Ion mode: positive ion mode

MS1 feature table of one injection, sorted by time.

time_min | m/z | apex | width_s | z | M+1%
16.21 | 560.520 | 4.7e1 | 4 | - | -
16.21 | 510.504 | 4.6e1 | 21 | - | -
16.21 | 677.671 | 4.4e1 | 6 | - | -
16.21 | 182.192 | 4.2e1 | 20 | - | -
16.21 | 556.580 | 3.2e1 | 5 | - | -
16.21 | 339.344 | 2.7e1 | 3 | - | -
16.21 | 720.737 | 2.5e1 | 3 | - | -
16.21 | 748.760 | 2.2e1 | 5 | - | -
16.22 | 498.500 | 3.0e1 | 10 | - | -
16.22 | 523.496 | 2.7e1 | 8 | - | -
16.22 | 482.466 | 2.7e1 | 5 | - | -
16.22 | 544.471 | 2.6e1 | 4 | - | -
16.22 | 182.964 | 2.2e1 | 15 | - | -
16.22 | 145.958 | 1.7e1 | 7 | - | -
16.23 | 562.545 | 6.1e1 | 4 | - | -
16.23 | 595.611 | 5.7e1 | 4 | - | -
16.23 | 601.540 | 3.9e1 | 14 | - | -
16.23 | 611.624 | 3.5e1 | 7 | - | -
16.23 | 587.522 | 3.3e1 | 5 | - | -
16.23 | 558.511 | 2.0e1 | 4 | - | -
16.23 | 715.193 | 1.9e1 | 4 | - | -
16.24 | 622.627 | 7.4e1 | 7 | - | -
16.24 | 661.632 | 4.6e1 | 7 | - | -
16.24 | 549.516 | 4.4e1 | 4 | - | -
16.24 | 617.581 | 4.1e1 | 5 | - | -
16.24 | 682.660 | 3.7e1 | 3 | - | -
16.24 | 555.577 | 3.0e1 | 4 | - | -
16.24 | 523.507 | 2.7e1 | 11 | - | -
16.24 | 102.088 | 1.8e1 | 6 | - | -
16.24 | 136.020 | 1.6e1 | 6 | - | -
16.24 | 614.554 | 4.1e1 | 3 | - | -
16.24 | 685.626 | 2.8e1 | 7 | - | -
16.24 | 708.716 | 2.3e1 | 6 | - | -
16.24 | 599.517 | 2.3e1 | 5 | - | -
16.24 | 408.357 | 1.7e1 | 5 | - | -
16.25 | 610.630 | 7.2e1 | 3 | - | -
16.25 | 630.590 | 6.0e1 | 8 | - | -
16.25 | 638.656 | 6.0e1 | 3 | - | -
16.25 | 591.566 | 5.7e1 | 6 | - | -
16.25 | 574.534 | 5.1e1 | 9 | - | -
16.25 | 510.494 | 4.5e1 | 8 | - | -
16.25 | 357.261 | 2.8e1 | 9 | - | -
16.25 | 521.490 | 2.5e1 | 4 | - | -
16.25 | 492.465 | 1.7e1 | 4 | - | -
16.26 | 616.570 | 6.1e1 | 7 | - | -
16.26 | 146.982 | 4.3e1 | 28 | - | -
16.26 | 533.485 | 2.3e1 | 3 | - | -
16.26 | 436.365 | 2.0e1 | 3 | - | -
16.26 | 750.523 | 1.6e1 | 8 | - | -
16.27 | 664.673 | 5.7e1 | 4 | - | -
16.27 | 647.619 | 4.8e1 | 4 | - | -
16.27 | 597.619 | 4.5e1 | 5 | - | -
16.27 | 551.535 | 4.3e1 | 7 | - | -
16.27 | 650.123 | 4.1e1 | 4 | - | -
16.27 | 539.539 | 3.8e1 | 11 | - | -
16.27 | 724.660 | 2.6e1 | 5 | - | -
16.27 | 111.522 | 2.5e1 | 10 | - | -
16.27 | 284.306 | 2.1e1 | 3 | - | -
16.27 | 528.420 | 1.9e1 | 4 | - | -
16.28 | 690.669 | 5.5e1 | 6 | - | -
16.28 | 633.616 | 4.2e1 | 4 | - | -
16.28 | 522.503 | 3.8e1 | 4 | - | -
16.28 | 526.435 | 2.2e1 | 5 | - | -
16.29 | 540.546 | 5.0e1 | 5 | - | -
16.29 | 561.510 | 3.1e1 | 5 | - | -
16.29 | 556.468 | 2.9e1 | 4 | - | -
16.29 | 217.105 | 2.4e1 | 8 | - | -
16.29 | 466.445 | 1.6e1 | 6 | - | -
16.29 | 646.630 | 6.5e1 | 10 | - | -
16.29 | 548.524 | 5.6e1 | 4 | - | -
16.29 | 692.708 | 4.3e1 | 4 | - | -
16.29 | 520.486 | 4.0e1 | 14 | - | -
16.29 | 645.617 | 3.6e1 | 4 | - | -
16.29 | 525.526 | 3.0e1 | 8 | - | -
16.29 | 715.205 | 1.8e1 | 3 | - | -
16.30 | 650.652 | 6.5e1 | 5 | - | -
16.30 | 635.624 | 6.1e1 | 13 | - | -
16.30 | 700.662 | 3.2e1 | 5 | - | -
16.30 | 140.998 | 2.4e1 | 8 | - | -
16.30 | 485.373 | 1.7e1 | 4 | - | -
16.31 | 144.984 | 7.7e1 | 30 | - | -
16.31 | 662.652 | 6.7e1 | 16 | - | -
16.31 | 607.600 | 5.4e1 | 5 | - | -
16.31 | 678.696 | 5.3e1 | 6 | - | -
16.31 | 567.569 | 4.7e1 | 4 | - | -
16.31 | 586.529 | 3.8e1 | 5 | - | -
16.31 | 139.991 | 3.7e1 | 13 | - | -
16.31 | 599.522 | 3.3e1 | 4 | - | -
16.31 | 702.694 | 3.2e1 | 4 | - | -
16.32 | 564.551 | 7.9e1 | 20 | - | -
16.32 | 636.633 | 7.0e1 | 4 | - | -
16.32 | 579.570 | 5.1e1 | 6 | - | -
16.33 | 576.545 | 7.6e1 | 4 | - | -
16.33 | 660.647 | 5.3e1 | 9 | - | -
16.33 | 643.598 | 3.3e1 | 4 | - | -
16.33 | 699.650 | 2.7e1 | 11 | - | -
16.34 | 103.958 | 3.0e1 | 12 | - | -
16.34 | 555.560 | 3.0e1 | 8 | - | -
16.34 | 484.495 | 2.2e1 | 4 | - | -
16.34 | 928.255 | 1.5e1 | 4 | - | -
16.35 | 621.605 | 6.0e1 | 11 | - | -
16.35 | 633.607 | 4.6e1 | 3 | - | -
16.35 | 563.529 | 4.4e1 | 16 | - | -
16.35 | 399.318 | 4.2e1 | 3 | - | -
16.35 | 704.702 | 3.7e1 | 6 | - | -
16.35 | 615.555 | 3.1e1 | 6 | - | -
16.35 | 545.470 | 3.0e1 | 3 | - | -
16.35 | 482.482 | 3.0e1 | 6 | - | -
16.35 | 136.020 | 2.1e1 | 4 | - | -
16.35 | 602.558 | 6.2e1 | 3 | - | -
16.35 | 570.603 | 3.1e1 | 3 | - | -
16.35 | 627.565 | 2.4e1 | 6 | - | -
16.36 | 552.541 | 7.3e1 | 6 | - | -
16.36 | 662.665 | 6.4e1 | 4 | - | -
16.36 | 640.597 | 3.8e1 | 4 | - | -
16.36 | 665.669 | 3.6e1 | 6 | - | -
16.36 | 657.628 | 3.1e1 | 5 | - | -
16.36 | 683.618 | 3.0e1 | 8 | - | -
16.36 | 443.332 | 2.8e1 | 6 | - | -
16.36 | 357.265 | 2.8e1 | 3 | - | -
16.36 | 544.489 | 2.4e1 | 6 | - | -
16.36 | 751.731 | 1.7e1 | 7 | - | -
16.36 | 927.240 | 1.7e1 | 3 | - | -
16.36 | 513.532 | 1.6e1 | 6 | - | -
16.37 | 338.343 | 7.1e1 | 5 | - | -
16.37 | 624.633 | 6.9e1 | 11 | - | -
16.37 | 647.620 | 5.8e1 | 5 | - | -
16.37 | 593.582 | 5.8e1 | 9 | - | -
16.37 | 548.514 | 5.5e1 | 5 | - | -
16.37 | 565.546 | 5.0e1 | 6 | - | -
16.37 | 637.631 | 4.7e1 | 6 | - | -
16.37 | 659.608 | 4.4e1 | 3 | - | -
16.37 | 551.540 | 4.4e1 | 5 | - | -
16.37 | 603.569 | 4.2e1 | 3 | - | -
16.37 | 587.529 | 3.0e1 | 3 | - | -
16.37 | 484.391 | 2.2e1 | 11 | - | -
16.38 | 686.650 | 4.9e1 | 4 | - | -
16.38 | 560.514 | 4.7e1 | 11 | - | -
16.38 | 672.630 | 4.6e1 | 5 | - | -
16.38 | 506.463 | 2.5e1 | 8 | - | -
16.38 | 486.499 | 1.5e1 | 5 | - | -
16.39 | 605.582 | 5.9e1 | 30 | - | -
16.39 | 575.533 | 4.3e1 | 9 | - | -
16.39 | 546.503 | 3.6e1 | 12 | - | -
16.39 | 693.687 | 3.4e1 | 4 | - | -
16.39 | 508.486 | 3.4e1 | 10 | - | -
16.39 | 494.470 | 2.9e1 | 11 | - | -
16.39 | 339.340 | 2.2e1 | 7 | - | -
16.40 | 660.634 | 5.8e1 | 7 | - | -
16.40 | 688.665 | 5.0e1 | 4 | - | -
16.40 | 645.602 | 4.1e1 | 4 | - | -
16.40 | 597.613 | 3.8e1 | 5 | - | -
16.40 | 625.658 | 2.6e1 | 4 | - | -
16.40 | 337.325 | 1.7e1 | 5 | - | -
16.40 | 650.643 | 7.0e1 | 8 | - | -
16.40 | 538.530 | 6.5e1 | 7 | - | -
16.40 | 540.550 | 5.9e1 | 11 | - | -
16.40 | 523.500 | 3.2e1 | 7 | - | -
16.41 | 590.561 | 7.3e1 | 18 | - | -
16.41 | 588.544 | 5.2e1 | 10 | - | -
16.41 | 631.582 | 4.5e1 | 5 | - | -
16.41 | 651.665 | 4.1e1 | 7 | - | -
16.41 | 673.651 | 3.3e1 | 7 | - | -
16.41 | 103.957 | 2.8e1 | 25 | - | -
16.41 | 533.486 | 2.5e1 | 5 | - | -
16.41 | 399.313 | 2.2e1 | 5 | - | -
16.41 | 759.724 | 1.6e1 | 4 | - | -
16.42 | 664.672 | 6.3e1 | 4 | - | -
16.42 | 722.391 | 4.3e1 | 3 | - | -
16.42 | 656.607 | 4.2e1 | 5 | - | -
16.42 | 537.518 | 4.1e1 | 19 | - | -
16.42 | 684.640 | 3.8e1 | 4 | - | -
16.42 | 520.488 | 3.5e1 | 5 | - | -
16.42 | 669.618 | 3.0e1 | 5 | - | -
16.42 | 530.467 | 1.7e1 | 4 | - | -
16.43 | 662.653 | 7.9e1 | 19 | 1 | 59
16.43 | 666.382 | 6.5e1 | 3 | - | -
16.43 | 600.548 | 5.8e1 | 4 | - | -
16.43 | 643.301 | 4.9e1 | 3 | - | -
16.43 | 635.635 | 4.8e1 | 8 | - | -
16.43 | 589.542 | 4.8e1 | 3 | - | -
16.43 | 553.542 | 3.8e1 | 3 | - | -
16.43 | 535.499 | 3.5e1 | 11 | - | -
16.43 | 313.240 | 2.8e1 | 10 | - | -
16.43 | 723.654 | 2.8e1 | 5 | - | -
16.43 | 384.340 | 2.1e1 | 3 | - | -
16.44 | 609.609 | 5.7e1 | 8 | - | -
16.44 | 182.190 | 4.4e1 | 6 | - | -
16.44 | 671.613 | 3.0e1 | 7 | - | -
16.45 | 582.589 | 7.0e1 | 5 | - | -
16.45 | 602.562 | 5.0e1 | 4 | - | -
16.45 | 577.548 | 4.5e1 | 6 | - | -
16.45 | 512.522 | 3.6e1 | 4 | - | -
16.45 | 705.684 | 3.4e1 | 4 | - | -
16.45 | 788.622 | 2.5e1 | 4 | - | -
16.46 | 646.629 | 6.0e1 | 3 | - | -
16.46 | 548.519 | 5.3e1 | 10 | - | -
16.46 | 617.578 | 5.1e1 | 5 | - | -
16.46 | 522.505 | 5.0e1 | 9 | - | -
16.46 | 694.675 | 4.9e1 | 4 | - | -
